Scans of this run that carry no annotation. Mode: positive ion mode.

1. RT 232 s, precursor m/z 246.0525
124.0820   20
133.0983   7
155.9788   7
158.0842   8
170.0657   8
184.0874   11
211.1394   10
231.0479   5
244.2709   7
246.0539   100

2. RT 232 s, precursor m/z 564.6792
80.0535   14
89.0580   99
102.0673   18
103.0370   18
124.0800   17
133.0846   100
146.0903   16
155.0977   27
168.1061   15
175.0947   15
177.1106   76
199.1229   31
221.1373   42
222.1382   16

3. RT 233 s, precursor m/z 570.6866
89.0580   100
117.0871   27
124.0777   19
133.0840   97
146.0954   21
177.1118   76
188.1074   39
199.1238   51
221.1411   63
254.1413   40
265.1659   23
511.2263   19
553.2800   18
568.3942   22

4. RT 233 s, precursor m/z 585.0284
89.0577   71
102.0638   13
103.0369   21
133.0852   100
144.0749   14
155.0960   20
159.1004   11
166.0890   18
168.1046   13
177.1100   34
190.1194   9
221.1367   41
232.1302   13
243.1525   9

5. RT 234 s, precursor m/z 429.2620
102.0672   8
124.0799   12
125.1639   7
130.0847   8
133.0843   12
147.0761   8
166.0876   7
177.1108   16
276.1263   9
406.2248   7
418.1948   7
427.1907   8
427.2391   15
429.2595   100

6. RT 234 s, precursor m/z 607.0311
87.0425   37
89.0580   100
102.0659   31
124.0752   25
133.0840   99
166.0907   40
177.1101   96
180.0986   66
199.1255   23
221.1357   31
243.1524   35
265.1635   29
303.1733   30
320.1840   27

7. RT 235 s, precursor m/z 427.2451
101.0564   2
120.0802   2
133.0476   2
172.1341   2
221.1327   2
286.1377   2
299.1558   3
354.1782   2
371.1936   2
410.3006   2
411.1752   2
425.0469   2
425.2154   3
427.2446   100

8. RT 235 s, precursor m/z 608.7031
87.0425   44
89.0578   73
111.0701   15
124.0793   24
133.0853   100
155.0979   19
177.1113   63
180.1028   22
199.1224   18
221.1362   49
222.1418   15
265.1614   19
287.1772   16
358.1726   16

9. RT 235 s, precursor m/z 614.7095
89.0590   83
102.0678   17
117.0931   15
133.0838   100
168.1052   20
177.1110   63
199.1351   16
210.1134   15
221.1351   57
254.1413   24
287.1770   17
437.2270   16
607.3689   15
612.6837   15

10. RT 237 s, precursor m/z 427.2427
117.9994   7
121.1034   8
135.1218   7
171.1151   7
185.0213   11
215.1436   10
226.0813   10
248.1538   10
360.7087   8
364.2514   7
412.2237   10
425.2170   9
425.2477   7
427.2473   100

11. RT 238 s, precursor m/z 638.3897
80.0556   24
87.0438   25
89.0580   41
124.0785   27
133.0841   100
146.0940   26
155.0987   45
177.1114   79
199.1232   22
219.1141   18
221.1388   49
301.1562   17
429.1766   43
431.1704   22

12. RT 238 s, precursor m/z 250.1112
125.0899   4
130.0274   2
132.0621   2
134.0437   8
149.0608   2
159.8085   4
165.0200   3
167.0318   3
177.0464   2
182.0471   49
183.0498   11
194.0492   6
213.0948   3
250.1115   100

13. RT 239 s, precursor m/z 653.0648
80.0546   15
89.0584   100
102.0693   15
124.0806   33
133.0848   76
168.1115   17
177.1105   56
199.1245   27
221.1378   43
243.1493   17
265.1664   32
282.1655   13
327.2026   18
353.2176   13

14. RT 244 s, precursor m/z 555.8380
89.0581   71
102.0696   28
133.0840   100
146.0917   23
155.0992   36
164.1064   12
166.0863   17
168.1076   28
177.1120   77
188.1023   12
190.1190   14
199.1216   12
212.1343   13
221.1392   25

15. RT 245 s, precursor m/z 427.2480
117.0875   5
156.1000   4
162.1142   4
186.1357   4
243.0702   3
247.1606   5
275.1023   3
277.2287   4
307.1769   3
385.3344   4
407.1574   3
412.2157   4
425.2248   5
427.2466   100

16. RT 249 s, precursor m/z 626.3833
89.0584   15
133.0874   9
177.1123   5
246.9236   10
247.9300   6
267.9382   6
285.9446   5
331.9487   6
394.9780   8
541.0121   6
559.0176   5
622.0377   7
623.0307   100
624.0352   34

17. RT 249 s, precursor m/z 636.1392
80.0525   23
89.0592   98
102.0668   27
124.0793   29
133.0836   100
177.1067   46
199.1234   44
221.1394   44
232.1276   22
243.1482   24
265.1575   26
397.2531   20
567.3326   14
577.2291   13

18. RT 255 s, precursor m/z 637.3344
183.1472   22
186.1253   6
205.0905   6
242.1152   8
259.1399   35
271.1432   8
324.1779   6
353.2031   7
399.2039   21
410.1730   10
427.1974   48
428.1962   13
481.2806   6
637.3314   100

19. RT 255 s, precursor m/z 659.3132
133.0901   9
188.1030   7
221.1387   7
242.2797   8
269.1973   7
357.3578   7
434.1625   7
471.3046   7
502.2673   8
518.2285   8
613.3063   8
631.3138   12
632.3220   10
659.3164   100

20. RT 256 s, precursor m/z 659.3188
177.1089   17
264.1574   8
274.1385   8
315.1543   7
373.1843   8
447.1756   8
518.2333   8
586.2964   7
631.3328   9
632.3106   8
653.1787   10
653.4304   9
657.3860   7
659.3176   100

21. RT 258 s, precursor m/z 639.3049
89.0594   56
102.0646   22
133.0846   43
177.1098   36
301.1541   83
329.1482   34
381.1898   19
427.1961   47
429.1669   25
431.1767   24
513.8087   17
516.2361   22
637.3371   100
639.3046   93

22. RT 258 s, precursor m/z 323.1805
86.0575   45
149.1303   59
167.0627   43
189.0692   62
221.1054   59
233.1361   43
268.8263   38
286.0594   53
289.0301   41
289.1654   62
305.2146   40
306.1967   45
307.2314   38
321.1353   100

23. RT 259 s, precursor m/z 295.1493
97.0632   7
123.0767   6
139.9310   13
153.1304   7
172.0557   9
177.0284   6
181.0885   9
206.0601   7
230.0969   7
235.1308   6
266.2587   11
279.1333   9
288.2898   8
295.1481   100

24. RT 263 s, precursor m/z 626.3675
89.0578   26
133.0840   26
146.0929   9
155.0978   5
168.1066   5
177.1110   13
188.1026   5
221.1354   6
245.9354   8
394.9754   5
540.0115   6
541.0049   5
623.0338   100
624.0374   19

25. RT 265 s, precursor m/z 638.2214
87.0425   30
89.0574   70
102.0673   22
113.0581   21
124.0783   63
133.0846   100
144.0748   17
146.0908   25
155.0986   34
168.1026   29
177.1098   59
199.1252   29
221.1334   22
265.1635   19

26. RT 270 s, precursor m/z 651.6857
87.0409   21
89.0584   63
90.0622   31
102.0644   38
124.0784   27
133.0844   100
146.0899   36
155.0969   45
168.1065   29
177.1098   51
185.7820   21
188.1024   32
199.1227   26
221.1346   35

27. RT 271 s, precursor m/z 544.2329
89.0565   11
90.0608   8
278.0813   9
281.2271   9
292.0927   19
320.0184   9
321.0974   38
323.1207   15
336.1202   100
337.1199   22
338.1322   19
424.8957   8
506.3390   9
528.3036   9

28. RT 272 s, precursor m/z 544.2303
133.0654   7
171.1448   7
221.1509   8
285.0452   6
292.0932   12
306.0729   8
320.0910   41
321.1019   19
336.1216   100
337.1300   22
338.1399   21
540.2847   7
541.3121   9
542.3733   7

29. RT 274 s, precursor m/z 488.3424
121.0956   7
161.1310   13
162.1377   6
271.2057   24
272.2120   9
381.2831   11
382.2823   8
410.3051   25
412.3161   8
428.3164   44
429.3312   7
486.2483   8
486.3095   7
488.3372   100

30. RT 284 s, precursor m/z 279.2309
81.0685   28
109.1000   13
122.0997   9
133.0957   14
169.1208   9
171.1353   13
172.1401   28
177.1292   10
219.0613   14
221.1185   9
233.2025   12
248.1974   9
261.2153   9
279.2273   100

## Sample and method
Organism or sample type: Homo sapiens
Instrument: maXis impact HD
Study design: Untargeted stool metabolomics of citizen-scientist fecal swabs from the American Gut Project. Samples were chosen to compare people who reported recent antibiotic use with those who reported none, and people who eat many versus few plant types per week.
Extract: 90% ethanol-water
Method: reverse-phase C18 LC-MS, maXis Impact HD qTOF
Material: stool (fecal swab)
Study: American Gut Phase 1 - Metabolomics
